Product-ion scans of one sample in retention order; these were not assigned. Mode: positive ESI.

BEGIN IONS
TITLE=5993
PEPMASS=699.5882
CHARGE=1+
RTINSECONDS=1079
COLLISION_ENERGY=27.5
75.0794 26
91.9513 100
94.1293 24
99.1219 28
132.9577 27
148.0130 24
213.9006 27
233.2764 26
484.8873 31
699.5891 90
END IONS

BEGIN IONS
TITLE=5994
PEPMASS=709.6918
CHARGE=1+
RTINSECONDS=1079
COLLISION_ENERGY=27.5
59.0610 33
60.0562 61
91.9509 100
153.1268 20
197.1589 20
341.2083 22
671.3655 23
END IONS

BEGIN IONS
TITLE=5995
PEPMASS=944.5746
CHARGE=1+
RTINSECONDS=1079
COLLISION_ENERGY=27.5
67.9482 17
90.9770 72
91.9510 30
158.9645 57
185.0491 20
226.9526 100
351.7143 24
426.8555 23
456.0275 22
672.6301 50
727.0172 24
END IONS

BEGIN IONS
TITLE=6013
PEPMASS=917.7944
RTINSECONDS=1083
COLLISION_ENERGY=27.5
77.0294 8
81.0703 14
91.9500 27
91.9555 15
101.9693 18
121.0073 8
317.2091 100
319.2270 12
435.8029 9
602.5226 12
635.4658 57
637.4828 80
818.3530 12
857.9082 10
END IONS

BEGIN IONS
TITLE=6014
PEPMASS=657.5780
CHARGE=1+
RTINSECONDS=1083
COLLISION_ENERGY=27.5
50.0057 10
85.1059 12
91.9509 74
118.1341 12
337.2601 13
337.3039 20
340.3556 16
595.5668 15
642.5728 16
657.5788 100
END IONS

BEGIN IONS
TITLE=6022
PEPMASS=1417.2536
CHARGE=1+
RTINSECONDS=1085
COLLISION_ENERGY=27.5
237.8058 47
336.9260 46
624.2288 54
663.3643 56
672.6238 100
673.6322 98
END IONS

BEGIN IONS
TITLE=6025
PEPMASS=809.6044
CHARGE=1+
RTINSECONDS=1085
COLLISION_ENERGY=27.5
71.0218 4
71.9900 3
86.0967 4
91.9487 12
91.9551 9
146.9820 4
174.8659 4
184.0739 100
185.2259 4
304.7535 4
364.7442 4
633.2509 5
729.5459 5
END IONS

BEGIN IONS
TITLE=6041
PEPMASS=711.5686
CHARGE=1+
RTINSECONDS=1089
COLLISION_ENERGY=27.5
86.0320 9
91.9502 28
92.0990 8
147.1170 8
310.7080 8
325.2149 90
327.2295 13
343.2259 49
407.3342 8
461.1552 9
502.3105 12
619.3954 9
695.3476 9
711.5725 100
END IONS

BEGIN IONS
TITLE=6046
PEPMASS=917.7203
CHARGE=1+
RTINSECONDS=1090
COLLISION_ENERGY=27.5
91.9542 15
92.8642 8
95.0849 7
175.0334 7
221.7732 10
238.0165 8
317.2098 31
356.0558 10
635.4686 13
637.4789 21
917.7203 100
END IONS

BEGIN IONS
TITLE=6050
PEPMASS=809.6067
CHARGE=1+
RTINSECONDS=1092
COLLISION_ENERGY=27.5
91.9469 26
91.9522 100
102.8499 29
146.9817 28
163.0252 27
184.0744 85
203.2439 23
214.0389 24
275.0638 29
471.6612 28
END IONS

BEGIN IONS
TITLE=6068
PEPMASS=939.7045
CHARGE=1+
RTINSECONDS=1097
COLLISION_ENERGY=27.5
91.9500 53
167.0637 13
212.9072 13
317.2103 100
411.8304 13
635.4625 18
677.4732 15
725.2786 13
824.1102 16
939.7025 52
END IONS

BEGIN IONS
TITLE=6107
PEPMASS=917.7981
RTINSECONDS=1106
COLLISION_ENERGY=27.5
81.0694 77
208.0239 80
229.8965 82
297.0110 100
END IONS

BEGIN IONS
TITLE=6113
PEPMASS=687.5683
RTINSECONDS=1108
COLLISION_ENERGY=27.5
51.9124 7
91.9475 19
91.9537 36
178.1810 9
303.2310 15
319.2245 100
650.2972 11
687.5638 67
END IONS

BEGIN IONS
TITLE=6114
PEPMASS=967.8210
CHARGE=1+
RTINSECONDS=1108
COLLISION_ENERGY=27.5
86.0967 5
91.9489 4
91.9549 4
184.0739 100
238.0482 2
278.0313 2
528.8140 2
650.9924 2
774.9340 2
END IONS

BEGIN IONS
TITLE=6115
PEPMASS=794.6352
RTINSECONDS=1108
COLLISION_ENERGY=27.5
56.0408 26
91.9527 100
176.9604 29
197.0827 44
248.7323 33
540.6202 35
542.4282 33
600.5073 34
642.3380 28
794.6274 78
END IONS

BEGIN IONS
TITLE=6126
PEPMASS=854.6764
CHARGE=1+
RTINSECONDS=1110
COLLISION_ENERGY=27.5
60.0560 47
91.9480 58
91.9535 100
184.0745 52
250.9349 33
278.0529 35
589.9231 44
828.9235 38
END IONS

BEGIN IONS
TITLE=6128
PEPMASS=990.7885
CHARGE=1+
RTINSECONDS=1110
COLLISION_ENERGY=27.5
91.9531 16
95.0866 3
121.1014 3
130.1712 4
261.8272 3
282.2800 100
310.3114 17
366.3958 3
745.2682 4
778.5889 4
END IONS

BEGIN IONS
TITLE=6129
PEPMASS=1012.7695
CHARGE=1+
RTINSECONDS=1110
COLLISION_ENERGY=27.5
91.9495 100
91.9560 41
120.9668 64
245.1921 22
283.2536 23
292.8401 25
391.3340 24
402.2401 56
471.3352 24
567.1122 24
603.9373 24
633.5201 34
731.4979 34
962.9435 24
END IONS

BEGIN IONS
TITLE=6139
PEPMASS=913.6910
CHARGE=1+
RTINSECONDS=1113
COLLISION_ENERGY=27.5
91.9516 29
127.9868 7
172.1253 8
225.0314 7
289.1784 100
391.2906 7
609.4508 12
631.4342 16
729.3908 7
894.9884 8
913.6918 64
END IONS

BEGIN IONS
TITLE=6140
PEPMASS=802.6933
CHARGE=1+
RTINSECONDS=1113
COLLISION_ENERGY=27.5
81.0703 33
91.9518 45
95.0858 47
96.0963 27
173.1265 27
174.2143 27
184.0742 100
221.1700 25
290.0330 28
347.3229 28
505.4260 92
758.7878 32
END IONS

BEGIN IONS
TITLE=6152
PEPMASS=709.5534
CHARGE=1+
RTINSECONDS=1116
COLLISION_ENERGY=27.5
91.9503 42
256.0175 12
341.2094 100
602.8434 13
709.5495 22
END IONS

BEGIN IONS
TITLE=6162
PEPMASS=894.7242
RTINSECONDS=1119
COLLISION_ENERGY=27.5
91.9501 50
142.0199 11
184.0739 28
284.1887 14
564.5140 12
564.6110 13
597.1097 12
894.7230 100
END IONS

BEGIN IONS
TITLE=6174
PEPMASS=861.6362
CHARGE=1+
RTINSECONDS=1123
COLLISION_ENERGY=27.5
76.9098 28
91.9498 100
91.9554 51
184.0740 96
353.1339 26
426.9655 29
439.8531 31
END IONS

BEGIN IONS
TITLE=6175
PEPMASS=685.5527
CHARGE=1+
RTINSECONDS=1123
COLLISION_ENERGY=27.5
91.9481 8
91.9541 13
93.9744 4
299.1347 5
317.2093 100
471.9433 5
666.9083 7
END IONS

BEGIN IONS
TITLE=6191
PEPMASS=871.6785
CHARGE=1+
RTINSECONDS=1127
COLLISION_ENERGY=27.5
81.0705 18
91.9497 37
123.1172 12
130.1531 14
184.0741 23
277.2181 33
434.0243 12
545.4550 16
615.5023 16
871.6821 100
END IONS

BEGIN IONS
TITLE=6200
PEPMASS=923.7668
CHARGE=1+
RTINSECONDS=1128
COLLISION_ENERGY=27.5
91.9508 27
303.9175 5
321.2417 9
584.3224 7
641.5087 26
724.1788 7
923.7723 100
END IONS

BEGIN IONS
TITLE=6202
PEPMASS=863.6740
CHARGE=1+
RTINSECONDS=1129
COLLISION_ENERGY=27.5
61.0825 7
91.9504 33
289.1783 100
466.8593 7
607.4317 11
863.6792 55
END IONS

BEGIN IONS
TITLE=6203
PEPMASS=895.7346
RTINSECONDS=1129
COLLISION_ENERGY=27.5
91.9490 23
91.9541 14
293.2092 11
474.8830 11
613.4775 15
639.4921 21
895.7328 100
END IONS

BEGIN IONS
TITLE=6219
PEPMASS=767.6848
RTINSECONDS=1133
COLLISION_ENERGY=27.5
72.9226 26
91.9531 100
95.0857 43
165.1083 25
431.6926 28
468.4092 36
END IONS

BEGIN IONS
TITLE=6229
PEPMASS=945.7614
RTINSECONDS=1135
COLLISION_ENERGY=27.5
81.0703 26
91.9499 100
136.8912 22
177.9135 20
896.1135 20
945.7520 55
END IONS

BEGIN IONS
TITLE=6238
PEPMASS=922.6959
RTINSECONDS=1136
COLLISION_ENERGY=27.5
69.0705 24
72.9988 20
91.9499 100
184.0738 41
319.2263 69
409.4172 27
639.4957 33
640.5014 73
779.7033 36
838.9489 28
859.3234 31
859.8245 28
882.2731 29
END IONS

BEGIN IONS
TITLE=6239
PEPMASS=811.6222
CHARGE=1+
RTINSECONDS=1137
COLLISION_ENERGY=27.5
61.9643 9
71.0258 9
71.0303 8
91.9491 40
129.0102 12
184.0742 100
185.0764 13
570.0188 12
779.5551 12
END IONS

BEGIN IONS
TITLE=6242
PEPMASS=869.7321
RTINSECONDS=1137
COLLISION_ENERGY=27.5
91.9505 100
109.1015 36
144.1528 26
187.0163 27
302.7557 27
634.3381 29
779.1589 41
END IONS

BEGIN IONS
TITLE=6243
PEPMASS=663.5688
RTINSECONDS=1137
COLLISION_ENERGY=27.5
60.0132 9
91.9518 51
163.9314 9
265.1876 9
439.2054 20
495.2675 100
551.3278 35
END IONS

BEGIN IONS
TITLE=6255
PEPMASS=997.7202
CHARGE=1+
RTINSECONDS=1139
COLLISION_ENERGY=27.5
91.9505 100
105.0697 19
109.9469 22
248.9663 26
284.9961 29
693.4946 39
807.0240 24
808.0930 27
997.7151 62
END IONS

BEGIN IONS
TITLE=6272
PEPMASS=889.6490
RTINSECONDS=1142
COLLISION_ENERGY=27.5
91.9535 81
225.9764 12
259.7150 12
541.4232 26
621.4788 20
821.6624 100
END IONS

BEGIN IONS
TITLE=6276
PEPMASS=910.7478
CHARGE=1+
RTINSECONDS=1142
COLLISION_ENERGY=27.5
91.9488 100
91.9551 61
404.4625 35
522.8805 35
547.3617 28
585.1332 34
853.7903 35
END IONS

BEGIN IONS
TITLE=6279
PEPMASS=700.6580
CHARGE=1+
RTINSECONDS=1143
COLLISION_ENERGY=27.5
91.9505 82
159.8710 21
220.8659 24
239.2270 21
370.3858 20
376.2333 22
491.9001 22
660.1242 30
700.6586 100
END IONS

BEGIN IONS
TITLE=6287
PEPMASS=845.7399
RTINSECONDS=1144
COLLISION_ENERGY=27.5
87.8662 21
89.9051 21
91.9526 100
133.9327 20
251.1952 21
483.3080 24
514.9240 24
528.3521 25
744.3219 24
END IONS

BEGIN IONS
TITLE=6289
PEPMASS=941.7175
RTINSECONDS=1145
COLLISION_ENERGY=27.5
91.9481 52
91.9546 72
317.2092 100
778.9542 17
808.1413 16
941.7273 70
END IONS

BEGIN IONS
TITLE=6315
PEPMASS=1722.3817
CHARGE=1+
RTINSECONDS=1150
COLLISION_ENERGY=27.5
148.1968 22
177.9230 22
228.9076 22
283.8922 22
303.7412 27
355.7278 36
415.5417 25
430.5622 26
511.8237 31
687.7390 32
821.6680 49
923.7155 100
924.7185 60
1210.1667 38
END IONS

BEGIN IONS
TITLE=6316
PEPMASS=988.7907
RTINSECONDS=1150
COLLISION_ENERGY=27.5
91.9484 48
91.9533 95
95.0859 60
100.1313 35
119.0858 48
203.1807 47
226.9519 100
339.2916 65
767.4389 38
END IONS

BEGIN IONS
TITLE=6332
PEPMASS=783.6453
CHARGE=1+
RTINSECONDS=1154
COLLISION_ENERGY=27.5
65.0260 14
91.9510 76
95.0862 17
118.1462 19
184.0733 100
185.0775 20
325.8164 16
500.8013 18
503.4107 19
742.4090 19
783.6509 83
END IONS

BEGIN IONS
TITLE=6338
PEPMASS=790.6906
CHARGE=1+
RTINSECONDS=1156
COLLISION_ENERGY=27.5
69.0702 53
81.0700 49
83.0855 32
85.1016 40
91.9495 100
95.0859 74
121.1017 35
184.0744 75
210.9691 43
444.5113 34
493.4261 58
513.9753 37
603.5366 56
END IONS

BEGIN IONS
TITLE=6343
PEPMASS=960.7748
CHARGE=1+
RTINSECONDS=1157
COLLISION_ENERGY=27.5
91.9491 93
91.9549 100
98.0182 54
220.1114 46
222.1308 46
706.9538 52
END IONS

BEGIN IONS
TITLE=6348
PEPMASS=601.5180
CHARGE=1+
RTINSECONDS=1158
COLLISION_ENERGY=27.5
67.0547 40
69.0702 39
81.0702 60
83.0858 41
91.9536 92
95.0860 100
109.1017 47
123.1173 25
135.1179 26
339.1949 26
601.5197 44
END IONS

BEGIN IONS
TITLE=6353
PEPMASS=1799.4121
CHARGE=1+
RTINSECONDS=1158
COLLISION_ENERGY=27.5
143.9849 21
244.4905 26
325.1215 28
493.4355 29
533.3997 30
706.3161 34
897.7062 47
898.7071 66
923.7139 100
924.7274 62
1045.7887 40
1496.7004 48
END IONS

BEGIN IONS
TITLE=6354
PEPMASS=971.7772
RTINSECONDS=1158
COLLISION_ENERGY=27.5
91.0544 20
91.9503 100
184.0738 65
185.0787 28
249.0373 21
318.0358 21
391.8584 20
END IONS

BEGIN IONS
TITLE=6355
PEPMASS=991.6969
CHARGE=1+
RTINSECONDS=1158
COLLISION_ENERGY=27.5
91.9536 61
326.2670 31
451.0085 34
547.0467 30
901.5901 36
923.7024 100
END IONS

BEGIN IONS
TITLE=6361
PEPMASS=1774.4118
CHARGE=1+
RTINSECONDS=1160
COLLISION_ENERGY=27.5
125.4660 9
170.0880 11
214.3069 13
243.0168 12
317.7399 16
367.1472 14
424.7844 16
544.1683 16
873.6959 47
874.7077 35
923.7112 100
924.7258 43
END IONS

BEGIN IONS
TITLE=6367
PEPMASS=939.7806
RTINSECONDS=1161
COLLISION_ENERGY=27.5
91.9492 100
91.9553 42
95.0855 41
219.8437 31
402.1275 32
470.3142 30
911.7302 35
END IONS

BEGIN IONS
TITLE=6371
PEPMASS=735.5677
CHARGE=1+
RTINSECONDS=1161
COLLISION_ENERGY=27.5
91.9540 40
251.0598 15
330.6775 17
366.1130 17
367.2252 100
735.5684 34
END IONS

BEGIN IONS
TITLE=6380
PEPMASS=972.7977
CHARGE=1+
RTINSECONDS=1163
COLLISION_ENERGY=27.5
91.9507 100
140.0939 20
154.1322 21
178.9310 22
184.0737 25
242.8695 20
440.9948 21
479.9734 23
END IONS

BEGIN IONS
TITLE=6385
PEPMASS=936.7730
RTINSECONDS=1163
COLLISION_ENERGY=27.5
91.9534 100
119.0888 25
144.1462 27
172.8912 30
416.4508 29
577.2006 31
720.8317 29
END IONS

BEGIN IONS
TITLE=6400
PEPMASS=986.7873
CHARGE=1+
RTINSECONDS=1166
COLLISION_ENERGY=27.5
91.9506 100
187.9686 21
199.1323 21
234.0215 21
398.3767 21
668.2204 22
760.0045 28
827.7922 23
908.3036 21
END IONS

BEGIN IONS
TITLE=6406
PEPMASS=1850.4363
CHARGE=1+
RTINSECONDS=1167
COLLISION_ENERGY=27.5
127.5304 15
138.7735 17
210.7711 20
453.9113 26
572.9233 27
645.4991 29
921.7315 29
923.7272 81
949.7327 100
1012.8503 30
1323.1328 40
1510.1420 32
1605.2064 38
END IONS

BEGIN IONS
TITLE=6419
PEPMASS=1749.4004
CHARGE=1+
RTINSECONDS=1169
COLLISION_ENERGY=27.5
126.5306 21
146.7957 20
274.7828 29
301.2109 30
312.9615 29
322.3960 28
873.6968 95
899.7081 100
949.7349 59
950.7328 55
977.4225 36
1185.9583 39
1284.9813 38
1713.5537 42
END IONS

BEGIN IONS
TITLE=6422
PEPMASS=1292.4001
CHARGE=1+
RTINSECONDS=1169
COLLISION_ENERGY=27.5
91.9515 100
225.0425 45
239.0960 89
299.0627 35
330.1266 20
373.7629 23
513.5009 20
788.9005 28
1201.7972 26
END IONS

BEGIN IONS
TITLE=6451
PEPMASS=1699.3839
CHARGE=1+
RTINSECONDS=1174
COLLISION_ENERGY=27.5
128.6294 18
161.1719 20
171.3589 23
176.9536 21
181.2914 21
183.1201 25
269.5569 27
461.8306 32
665.7830 32
873.6917 41
878.6212 40
949.7371 100
950.7315 89
1414.8163 41
END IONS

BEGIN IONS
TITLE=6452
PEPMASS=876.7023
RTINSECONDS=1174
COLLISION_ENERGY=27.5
91.9523 100
106.8521 11
143.8451 10
176.1177 10
378.7679 10
876.7094 94
END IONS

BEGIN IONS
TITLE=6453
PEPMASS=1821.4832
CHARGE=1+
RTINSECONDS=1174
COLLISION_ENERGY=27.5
193.1404 58
310.0027 71
337.2727 79
372.5438 91
434.5774 98
685.7972 97
703.0864 87
826.1307 100
1452.5045 97
END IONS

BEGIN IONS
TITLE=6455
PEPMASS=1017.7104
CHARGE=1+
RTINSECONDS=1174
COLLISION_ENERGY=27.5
91.9496 97
179.7820 23
440.0566 27
592.6221 28
597.3995 26
949.7137 100
END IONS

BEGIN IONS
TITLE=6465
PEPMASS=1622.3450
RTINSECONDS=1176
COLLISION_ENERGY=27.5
114.4752 22
145.3985 26
193.0398 40
439.4675 40
519.4456 44
521.4630 50
785.4297 55
828.6268 47
873.6981 77
899.7072 100
1096.6021 51
1291.1558 51
1504.8575 56
END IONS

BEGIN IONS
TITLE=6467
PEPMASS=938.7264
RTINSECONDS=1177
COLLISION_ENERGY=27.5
67.0549 16
81.0702 19
91.9489 29
91.9546 26
170.0804 16
234.8657 16
263.1714 16
304.2379 19
337.2719 22
339.2906 32
444.8662 22
519.6936 17
728.4997 20
938.7362 100
END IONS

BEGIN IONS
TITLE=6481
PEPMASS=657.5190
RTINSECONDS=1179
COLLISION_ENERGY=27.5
51.0504 12
91.9535 59
289.1778 100
344.9128 18
587.4598 15
657.5189 49
END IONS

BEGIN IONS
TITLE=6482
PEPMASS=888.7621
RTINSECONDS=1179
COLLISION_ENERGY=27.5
88.0759 39
91.9473 47
91.9533 100
184.0740 22
600.1841 21
601.5127 37
748.4811 29
END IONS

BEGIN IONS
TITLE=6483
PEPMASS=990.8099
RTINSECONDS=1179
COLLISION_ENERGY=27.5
91.9511 100
95.0857 30
140.0212 29
541.1347 38
923.9761 35
924.5806 35
END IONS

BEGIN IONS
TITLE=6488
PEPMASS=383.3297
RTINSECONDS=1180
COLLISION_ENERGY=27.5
81.0698 12
91.9534 11
177.1903 6
214.2356 8
362.9981 7
383.3316 100
END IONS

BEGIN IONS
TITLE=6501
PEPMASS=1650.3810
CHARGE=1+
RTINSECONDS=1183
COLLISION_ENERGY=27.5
541.4278 7
543.4435 11
547.4717 8
569.4546 12
573.4904 8
595.4709 18
596.4782 7
621.4853 7
623.5070 8
823.6808 88
824.6847 65
849.6965 100
850.6990 74
875.7187 8
END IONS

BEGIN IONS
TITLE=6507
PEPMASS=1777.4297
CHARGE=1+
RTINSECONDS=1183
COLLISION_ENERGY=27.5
289.4119 5
581.6835 8
645.4882 27
646.4934 9
671.5056 20
672.5086 13
695.5031 7
823.6831 17
824.6867 10
873.6907 9
926.7421 9
950.7321 10
975.7464 100
976.7499 84
END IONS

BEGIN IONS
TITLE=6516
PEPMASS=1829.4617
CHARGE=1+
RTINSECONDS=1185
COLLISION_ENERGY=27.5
398.9206 6
449.7666 5
595.4808 7
605.7476 6
621.4857 14
645.4869 29
646.4887 9
671.5026 13
865.1915 7
875.7082 12
925.7312 100
926.7311 50
975.7457 45
976.7468 34
END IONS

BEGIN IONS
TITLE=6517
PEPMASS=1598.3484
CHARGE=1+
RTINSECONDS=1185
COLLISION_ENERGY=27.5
116.1734 5
177.6844 6
199.9027 5
230.2466 5
275.2808 6
323.8189 8
519.4478 12
541.4212 9
543.4370 9
797.6642 75
823.6796 100
966.9860 8
1310.0558 10
1435.2267 8
END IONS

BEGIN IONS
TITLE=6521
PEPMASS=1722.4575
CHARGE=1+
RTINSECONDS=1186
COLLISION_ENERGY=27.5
185.3621 27
187.5847 19
203.1809 30
337.2788 27
439.1208 31
547.4748 94
564.2523 29
573.4917 45
599.5051 100
936.4875 34
1319.0627 31
END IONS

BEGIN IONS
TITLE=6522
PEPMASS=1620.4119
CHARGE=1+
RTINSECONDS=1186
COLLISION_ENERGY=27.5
183.1750 18
495.4450 45
519.4450 80
521.4651 39
522.4662 23
547.4744 100
548.4778 57
573.4940 26
576.5138 28
599.5077 59
601.5211 32
602.5216 27
914.9017 25
945.1706 26
END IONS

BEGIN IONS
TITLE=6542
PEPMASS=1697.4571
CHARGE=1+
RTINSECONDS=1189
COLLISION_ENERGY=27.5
121.1013 9
123.1167 9
135.1168 10
149.1325 7
175.1481 7
237.2213 6
263.2377 21
547.4752 73
548.4785 20
573.4890 100
574.4939 39
599.5050 75
600.5074 34
758.9189 7
END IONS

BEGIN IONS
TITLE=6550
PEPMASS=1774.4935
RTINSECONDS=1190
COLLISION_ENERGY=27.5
123.1168 12
135.1168 12
203.1784 12
263.2365 20
269.2279 12
337.2746 14
355.4880 9
534.5460 9
547.4705 15
573.4926 37
599.5057 100
600.5105 25
623.5037 10
649.5272 12
END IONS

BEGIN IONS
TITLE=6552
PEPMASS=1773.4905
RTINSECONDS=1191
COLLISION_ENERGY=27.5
133.1003 14
135.1166 13
203.1799 15
263.2383 16
319.9313 13
447.3069 13
477.0314 14
486.7057 13
487.0783 15
547.4720 21
557.4837 15
573.4860 68
599.5040 100
1130.4478 21
END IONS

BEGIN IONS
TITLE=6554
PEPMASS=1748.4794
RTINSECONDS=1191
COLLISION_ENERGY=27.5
121.1009 10
161.1335 14
171.9613 11
181.9317 14
220.4224 13
234.3433 14
284.7374 16
342.0338 15
452.2029 18
547.4753 29
573.4901 48
599.5043 100
600.5076 19
END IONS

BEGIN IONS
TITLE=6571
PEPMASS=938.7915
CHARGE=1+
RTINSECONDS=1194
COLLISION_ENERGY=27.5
91.9520 100
95.1167 9
150.0350 10
196.9328 10
433.5103 11
531.5159 12
865.8542 12
END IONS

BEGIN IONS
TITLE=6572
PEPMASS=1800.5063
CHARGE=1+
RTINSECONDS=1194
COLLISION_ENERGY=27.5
133.1013 8
135.1169 12
147.1162 8
177.1642 8
263.2369 15
337.2754 12
339.2883 12
573.4887 25
574.4914 7
599.5042 100
600.5110 31
650.5231 8
1605.2867 8
1661.4067 8
END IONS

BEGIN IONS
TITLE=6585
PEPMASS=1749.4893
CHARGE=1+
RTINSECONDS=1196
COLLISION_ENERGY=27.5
121.1010 6
123.1166 7
161.1329 5
163.1478 6
175.1481 6
245.2264 6
263.2366 13
319.2651 6
337.2735 6
573.4883 26
574.4946 13
575.5070 8
599.5050 100
600.5087 35
END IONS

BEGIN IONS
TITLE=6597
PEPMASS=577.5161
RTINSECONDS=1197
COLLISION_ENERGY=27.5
57.0704 70
67.0544 46
71.0859 84
81.0701 91
83.0858 100
85.1017 54
91.9485 84
91.9548 76
93.0370 46
95.0859 100
109.1014 57
123.1172 37
265.2543 42
577.5112 64
END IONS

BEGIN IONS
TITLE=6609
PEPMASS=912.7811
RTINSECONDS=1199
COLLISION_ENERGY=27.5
91.9479 61
91.9541 100
103.0149 25
107.8758 29
111.9150 26
143.9378 33
167.8580 39
197.8989 31
553.5521 35
643.2784 38
END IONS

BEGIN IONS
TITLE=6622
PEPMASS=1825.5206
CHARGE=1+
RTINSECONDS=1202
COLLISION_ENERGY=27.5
131.0853 11
133.1015 16
135.1167 12
161.1323 10
175.1483 10
203.1799 32
263.2382 13
269.2275 14
337.2765 14
339.2901 52
599.5047 100
600.5095 29
625.5197 53
626.5215 15
END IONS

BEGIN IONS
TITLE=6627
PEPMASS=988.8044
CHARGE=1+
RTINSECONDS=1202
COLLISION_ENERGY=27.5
91.9525 100
244.9981 20
466.4248 27
511.3754 21
END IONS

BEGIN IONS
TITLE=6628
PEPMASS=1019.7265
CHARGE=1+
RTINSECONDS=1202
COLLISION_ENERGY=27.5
91.9488 12
91.9550 8
218.9055 4
333.1438 5
339.2894 7
465.7535 5
507.5439 4
625.5157 8
647.5052 34
669.4842 5
673.0646 4
833.7451 4
951.7459 100
END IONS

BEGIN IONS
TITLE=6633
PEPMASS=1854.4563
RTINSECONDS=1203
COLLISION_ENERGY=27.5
339.2911 23
484.0458 11
545.0088 11
621.4851 17
625.5221 27
626.5267 15
647.5040 29
669.4872 18
717.6487 12
743.1174 13
874.2100 10
925.7281 90
951.7457 100
1376.9901 14
END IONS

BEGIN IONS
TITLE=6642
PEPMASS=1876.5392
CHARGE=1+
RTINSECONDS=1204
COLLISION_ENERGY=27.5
131.0848 13
133.1010 19
161.1316 18
168.6590 13
175.1496 15
203.1794 36
206.5090 13
244.7083 14
269.2258 26
317.0710 14
339.2901 92
439.0295 22
625.5211 100
626.5262 20
END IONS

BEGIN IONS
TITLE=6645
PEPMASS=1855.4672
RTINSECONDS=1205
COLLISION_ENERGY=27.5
247.8778 12
250.0471 12
468.7904 13
550.0694 13
621.4774 16
647.5078 41
726.7475 16
840.0162 16
925.7245 100
926.7379 34
951.7435 95
952.7498 49
1002.1679 16
1114.5565 15
END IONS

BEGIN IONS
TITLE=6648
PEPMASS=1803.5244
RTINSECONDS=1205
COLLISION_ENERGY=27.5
130.2268 30
139.6213 29
177.4596 33
204.1834 36
213.9899 39
339.2906 55
492.3512 48
502.8095 46
599.5076 100
625.5173 94
626.5239 86
793.3860 47
905.3449 54
1147.6387 56
END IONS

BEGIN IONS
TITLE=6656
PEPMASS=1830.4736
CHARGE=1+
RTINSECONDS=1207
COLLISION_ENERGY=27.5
327.2308 5
339.2908 7
597.4877 8
619.4735 5
621.4884 5
625.5189 6
647.5019 33
648.5082 10
669.4887 6
901.7307 52
902.7346 25
951.7449 100
952.7457 53
977.7572 8
END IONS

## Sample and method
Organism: Mus musculus
MS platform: Thermo Q Exactive Orbitrap
Material: blood plasma
Medium: high-fat diet
Treatment: vehicle
Run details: diet: HFD; chromatography: Reversed phase; Thermo Acclaim C30 (150 x 2.1mm,3um); sample source: Plasma
Data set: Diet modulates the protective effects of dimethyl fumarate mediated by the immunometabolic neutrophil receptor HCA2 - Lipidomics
